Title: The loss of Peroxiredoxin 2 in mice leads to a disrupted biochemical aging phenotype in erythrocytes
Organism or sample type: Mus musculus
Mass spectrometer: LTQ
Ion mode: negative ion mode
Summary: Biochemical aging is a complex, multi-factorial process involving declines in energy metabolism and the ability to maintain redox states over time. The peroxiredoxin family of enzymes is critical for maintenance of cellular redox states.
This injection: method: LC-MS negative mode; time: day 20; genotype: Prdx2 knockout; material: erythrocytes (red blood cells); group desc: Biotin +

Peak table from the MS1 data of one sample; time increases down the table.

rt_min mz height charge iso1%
5.51 894.4 4.4e3 - -
5.51 811.2 2.9e3 - -
5.52 845.4 1.2e4 - -
5.52 489.2 1.1e4 - -
5.52 877.5 1.1e4 1 59
5.52 491.5 9.7e3 - -
5.52 622.7 9.6e3 - -
5.52 814.6 7.4e3 - -
5.52 275.2 7.3e3 - -
5.52 678.6 6.9e3 - -
5.52 661.9 6.8e3 - -
5.52 550.7 6.6e3 - -
5.52 450.5 6.2e3 - -
5.52 771.3 6.0e3 - -
5.52 220.3 5.3e3 - -
5.52 509.3 4.7e3 - -
5.52 192.2 4.3e3 - -
5.52 589.6 3.7e3 - -
5.52 422.6 1.3e4 - -
5.52 356.3 1.1e4 - -
5.52 663.3 1.1e4 - -
5.52 464.4 1.0e4 - -
5.52 412.7 9.8e3 - -
5.52 709.4 8.8e3 - -
5.52 634.9 8.2e3 - -
5.52 598.2 6.3e3 - -
5.52 632.6 6.2e3 - -
5.52 806.4 5.5e3 - -
5.52 499.4 5.3e3 - -
5.52 484.6 4.9e3 - -
5.52 609.2 4.2e3 - -
5.53 761.7 1.4e4 - -
5.53 818.1 1.4e4 - -
5.53 341.3 1.3e4 - -
5.53 342.6 1.2e4 - -
5.53 153.2 1.1e4 - -
5.53 778.0 1.0e4 - -
5.53 663.7 9.8e3 - -
5.53 539.6 9.4e3 - -
5.53 666.5 6.6e3 - -
5.53 272.5 6.5e3 - -
5.53 732.5 6.1e3 - -
5.53 581.4 5.1e3 - -
5.53 263.3 5.1e3 - -
5.53 695.9 4.7e3 - -
5.53 260.1 4.6e3 - -
5.53 587.6 4.0e3 - -
5.53 204.2 3.7e3 - -
5.53 247.2 1.5e4 - -
5.53 459.4 1.5e4 - -
5.53 460.6 1.5e4 - -
5.53 398.5 1.3e4 - -
5.53 721.5 1.0e4 - -
5.53 341.5 1.0e4 - -
5.53 178.2 1.0e4 - -
5.53 692.3 9.3e3 - -
5.53 323.4 9.2e3 - -
5.53 592.7 8.9e3 - -
5.53 390.4 8.2e3 - -
5.53 664.9 8.2e3 - -
5.53 607.6 6.4e3 - -
5.54 649.7 1.3e4 - -
5.54 886.8 1.0e4 - -
5.54 174.1 7.7e3 - -
5.54 370.4 7.7e3 - -
5.54 793.5 7.6e3 - -
5.54 415.3 6.7e3 - -
5.54 849.3 5.7e3 - -
5.54 695.0 5.3e3 - -
5.54 631.2 3.2e3 - -
5.55 427.3 1.3e4 - -
5.55 212.1 1.2e4 - -
5.55 644.6 1.1e4 - -
5.55 424.4 9.3e3 - -
5.55 386.4 9.2e3 - -
5.55 862.8 8.9e3 - -
5.55 815.5 7.8e3 - -
5.55 720.5 5.9e3 - -
5.55 667.7 5.7e3 - -
5.55 222.2 3.9e3 - -
5.55 705.1 3.6e3 - -
5.56 307.3 1.2e4 - -
5.56 324.4 7.3e3 - -
5.56 398.2 6.8e3 - -
5.56 689.8 6.5e3 - -
5.56 491.3 6.0e3 - -
5.56 128.2 5.3e3 - -
5.56 458.5 5.1e3 - -
5.56 456.3 4.4e3 - -
5.56 545.5 4.0e3 - -
5.56 453.4 3.7e3 - -
5.56 662.7 1.6e4 - -
5.56 519.5 1.5e4 - -
5.56 538.5 1.2e4 - -
5.56 772.2 1.1e4 - -
5.56 296.4 1.1e4 - -
5.56 871.4 7.7e3 - -
5.56 708.4 7.5e3 - -
5.56 889.0 7.4e3 - -
5.56 374.3 6.6e3 - -
5.57 731.7 9.8e3 - -
5.57 691.1 9.3e3 - -
5.57 177.2 9.2e3 - -
5.57 148.1 8.7e3 - -
5.57 389.1 6.1e3 - -
5.57 775.4 5.8e3 - -
5.57 480.4 4.6e3 - -
5.57 652.9 4.0e3 - -
5.57 340.4 1.4e4 - -
5.57 693.4 7.7e3 - -
5.57 182.4 6.5e3 - -
5.57 160.2 6.3e3 - -
5.57 154.2 6.2e3 - -
5.57 654.2 6.1e3 - -
5.57 813.8 5.4e3 - -
5.57 529.4 3.4e3 - -
5.58 441.4 1.2e4 - -
5.58 479.4 8.3e3 - -
5.58 338.6 7.9e3 - -
5.58 816.4 7.8e3 - -
5.58 741.6 7.7e3 - -
5.58 377.4 7.4e3 - -
5.58 696.6 6.3e3 - -
5.58 609.3 3.1e3 - -
5.58 451.4 2.9e3 - -
5.59 810.3 1.5e4 - -
5.59 680.7 9.5e3 - -
5.59 792.6 8.6e3 - -
5.59 780.1 7.6e3 - -
5.59 499.5 6.3e3 - -
5.59 217.2 5.3e3 - -
5.59 224.2 5.2e3 - -
5.59 844.2 1.5e4 - -
5.59 599.3 1.0e4 - -
5.59 392.2 1.0e4 - -
5.59 493.4 5.8e3 - -
5.59 724.4 4.6e3 - -
5.60 201.2 1.5e4 - -
5.60 882.0 1.3e4 - -
5.60 132.2 1.2e4 - -
5.60 890.1 1.2e4 - -
5.60 386.8 1.0e4 - -
5.60 489.6 8.1e3 - -
5.60 695.3 6.7e3 - -
5.60 376.2 6.3e3 - -
5.61 531.2 1.5e4 - -
5.61 878.3 1.4e4 - -
5.61 139.1 1.4e4 - -
5.61 746.5 1.4e4 - -
5.61 883.4 1.2e4 - -
5.61 805.5 1.1e4 - -
5.61 700.5 1.1e4 - -
5.61 605.7 1.0e4 - -
5.61 512.3 9.5e3 - -
5.61 535.3 8.7e3 - -
5.61 126.2 8.6e3 - -
5.61 938.6 8.5e3 - -
5.61 679.7 7.7e3 - -
5.61 472.5 6.9e3 - -
5.61 387.4 6.4e3 - -
5.61 142.1 6.1e3 - -
5.61 877.8 1.6e4 - -
5.61 525.4 1.5e4 - -
5.61 197.2 1.5e4 - -
5.61 230.1 1.3e4 - -
5.61 884.9 1.3e4 - -
5.61 412.2 1.2e4 - -
5.61 485.3 1.2e4 - -
5.61 471.0 1.2e4 - -
5.61 780.5 1.1e4 - -
5.61 774.4 1.0e4 - -
5.61 428.2 1.0e4 - -
5.61 191.3 1.0e4 - -
5.61 796.4 9.9e3 - -
5.61 248.5 9.5e3 - -
5.61 651.2 9.5e3 - -
5.61 827.4 9.3e3 - -
5.61 652.5 9.1e3 - -
5.61 193.2 9.1e3 - -
5.61 849.0 8.1e3 - -
5.61 768.6 7.8e3 - -
5.61 389.4 7.6e3 - -
5.62 231.1 1.5e4 - -
5.62 829.6 1.4e4 - -
5.62 940.6 1.3e4 - -
5.62 437.4 1.3e4 - -
5.62 203.1 1.2e4 - -
5.62 580.4 1.1e4 - -
5.62 449.5 1.0e4 - -
5.62 885.2 1.0e4 - -
5.62 465.5 9.5e3 - -
5.62 572.7 8.1e3 - -
5.62 235.2 7.9e3 - -
5.62 118.1 7.0e3 - -
5.62 454.4 6.9e3 - -
5.62 721.8 6.8e3 - -
5.62 264.3 6.5e3 - -
5.62 692.6 6.3e3 - -
5.62 534.3 6.2e3 - -
5.63 889.2 1.5e4 - -
5.63 497.1 1.4e4 - -
5.63 187.3 1.4e4 - -
5.63 721.3 1.4e4 - -
5.63 512.9 1.2e4 - -
5.63 838.2 1.2e4 1 44
5.63 415.0 1.1e4 - -
5.63 694.2 1.0e4 - -
5.63 443.1 1.0e4 - -
5.63 239.2 8.9e3 - -
5.63 371.2 8.5e3 - -
5.63 204.3 4.9e3 - -
5.63 793.7 1.5e4 - -
5.63 669.2 1.4e4 - -
5.63 169.2 1.1e4 - -
5.63 507.4 8.8e3 - -
5.63 881.6 7.7e3 - -
5.63 353.7 6.1e3 - -
5.63 925.5 5.7e3 - -
5.63 370.4 5.2e3 - -
5.63 879.4 4.9e3 - -
5.63 503.5 3.5e3 - -
5.64 328.1 1.5e4 - -
5.64 830.8 1.3e4 - -
5.64 599.9 1.2e4 - -
5.64 195.2 1.1e4 - -
5.64 433.4 9.9e3 - -
5.64 358.0 9.3e3 - -
5.64 723.6 8.9e3 - -
5.64 902.3 7.9e3 - -
5.64 623.7 6.2e3 - -
5.64 828.6 6.1e3 - -
5.64 690.1 4.4e3 - -
5.64 274.1 3.3e3 - -
5.65 569.0 1.6e4 - -
5.65 225.2 1.0e4 - -
5.65 787.4 1.0e4 - -
5.65 415.5 9.1e3 - -
5.65 477.5 7.3e3 - -
5.65 114.2 6.8e3 - -
5.65 457.5 6.5e3 - -
5.65 556.3 5.0e3 - -
5.65 386.1 4.9e3 - -
5.65 424.4 4.3e3 - -
5.65 536.6 3.9e3 - -
5.65 593.8 1.5e4 - -
5.65 848.0 8.1e3 - -
5.65 474.8 7.4e3 - -
5.65 481.5 6.6e3 - -
5.65 905.7 6.4e3 - -
5.65 426.4 4.7e3 - -
5.65 728.8 4.2e3 - -
5.65 224.1 3.8e3 - -
5.66 810.1 1.3e4 - -
5.66 352.5 1.0e4 - -
5.66 902.7 9.4e3 - -
5.66 668.5 4.5e3 - -
5.66 749.8 3.5e3 - -
5.67 288.3 1.2e4 1 33
5.67 321.3 5.4e3 - -
5.67 287.3 5.2e3 - -
5.67 674.8 4.7e3 - -
5.67 372.4 1.5e4 - -
5.67 392.5 1.4e4 - -
5.67 222.2 1.1e4 - -
5.67 280.5 1.1e4 - -
5.67 349.3 9.3e3 - -
5.67 300.3 8.3e3 - -
5.67 401.2 7.7e3 - -
5.67 366.4 7.3e3 - -
5.67 618.7 6.9e3 - -
5.67 479.6 5.9e3 - -
5.67 619.7 5.5e3 - -
5.67 549.4 5.2e3 - -
5.67 350.5 3.7e3 - -
5.67 850.2 3.7e3 - -
5.68 804.1 1.1e4 - -
5.68 338.5 9.1e3 - -
5.68 693.6 6.7e3 - -
5.68 174.4 5.6e3 - -
5.68 689.7 5.2e3 - -
5.68 263.3 4.5e3 - -
5.68 493.4 4.4e3 - -
5.68 906.5 4.4e3 - -
5.68 823.3 3.0e3 - -
5.69 441.4 1.4e4 - -
5.69 885.3 1.4e4 - -
5.69 475.3 1.3e4 - -
5.69 707.8 7.6e3 1 73
5.69 690.8 6.4e3 - -
5.69 555.8 6.3e3 - -
5.69 463.1 6.2e3 - -
5.69 882.2 5.5e3 - -
5.69 608.6 5.3e3 - -
5.69 416.7 5.2e3 - -
5.69 870.1 4.7e3 - -
5.69 610.8 4.3e3 - -
5.69 585.6 3.1e3 - -
5.69 861.6 1.4e4 - -
5.69 514.0 1.3e4 - -
5.69 841.5 1.2e4 - -
5.69 527.3 1.1e4 - -
5.69 661.7 8.0e3 - -
5.69 871.0 7.0e3 - -
5.69 170.2 6.9e3 - -
5.69 324.5 6.7e3 - -
5.69 470.4 5.5e3 - -
5.69 495.3 5.3e3 - -
5.69 587.3 3.6e3 - -
5.69 713.2 2.2e3 - -
5.70 398.8 1.5e4 - -
5.70 244.1 1.2e4 - -
5.70 514.7 1.1e4 - -
5.70 529.6 8.9e3 - -
5.70 681.5 8.3e3 - -
5.70 400.1 6.8e3 - -
5.70 494.8 6.2e3 - -
5.70 638.9 6.1e3 - -
5.70 474.4 6.1e3 - -
5.70 499.2 6.0e3 - -
5.70 484.4 3.9e3 - -
5.70 382.4 3.5e3 - -
5.71 420.4 1.2e4 - -
5.71 747.5 8.5e3 - -
5.71 526.5 7.4e3 - -
5.71 357.4 6.6e3 - -
5.71 666.0 6.6e3 - -
5.71 695.6 5.9e3 - -
5.71 507.7 5.8e3 - -
5.71 238.4 4.8e3 - -
5.72 627.4 1.2e4 - -
5.72 354.5 1.0e4 - -
5.72 890.3 9.1e3 - -
5.72 267.3 8.4e3 - -
5.72 804.6 8.4e3 - -
5.72 315.3 7.9e3 - -
5.72 471.4 6.8e3 - -
5.72 216.5 5.7e3 - -
5.72 275.2 5.2e3 - -
5.72 462.5 3.9e3 - -
5.72 642.2 3.7e3 - -
5.72 522.5 3.4e3 - -
5.72 779.2 1.5e4 - -
5.72 688.9 8.6e3 - -
5.72 387.6 8.1e3 - -
5.72 505.5 6.7e3 - -
5.72 766.1 6.4e3 - -
5.72 321.7 6.4e3 - -
5.72 226.1 6.2e3 - -
5.72 903.5 5.9e3 - -
5.72 868.3 5.9e3 - -
5.72 202.2 4.9e3 - -
5.73 343.3 1.3e4 - -
5.73 885.6 1.2e4 - -
5.73 805.5 1.0e4 1 48
5.73 479.3 9.9e3 - -
5.73 870.3 7.5e3 - -
5.73 690.0 7.0e3 - -
5.73 440.5 6.8e3 - -
5.73 387.2 6.3e3 - -
5.73 250.3 6.0e3 - -
5.73 879.1 4.9e3 - -
5.73 376.3 4.5e3 - -
5.73 273.4 3.4e3 - -
5.73 326.5 1.1e4 - -
5.73 884.4 9.3e3 - -
5.73 300.5 9.3e3 - -
5.73 667.8 8.4e3 1 68
5.73 555.5 7.2e3 - -
5.73 360.4 6.2e3 - -
5.73 414.4 5.8e3 - -
5.73 902.8 5.2e3 - -
5.73 651.8 4.9e3 - -
5.73 322.7 3.9e3 - -
5.73 156.1 3.6e3 - -
5.74 328.5 1.2e4 - -
5.74 402.3 1.2e4 - -
5.74 375.3 7.7e3 - -
5.74 348.4 7.6e3 - -
5.74 840.5 5.4e3 - -
5.74 434.7 4.1e3 - -
5.74 433.5 4.1e3 - -
5.74 427.6 2.9e3 - -
5.74 545.4 2.8e3 - -
5.75 340.5 9.1e3 - -
5.75 291.3 8.6e3 - -
5.75 775.7 8.5e3 - -
5.75 461.5 7.4e3 - -
5.75 391.9 6.6e3 - -
5.75 234.2 5.7e3 - -
5.75 864.2 5.6e3 - -
5.75 603.8 5.6e3 - -
5.75 247.1 3.6e3 - -
5.75 260.3 3.5e3 - -
5.76 452.3 1.4e4 - -
5.76 497.6 1.1e4 - -
5.76 374.3 9.4e3 - -
5.76 687.3 8.2e3 - -
5.76 314.4 7.8e3 - -
5.76 412.5 6.2e3 - -
5.76 192.1 5.8e3 - -
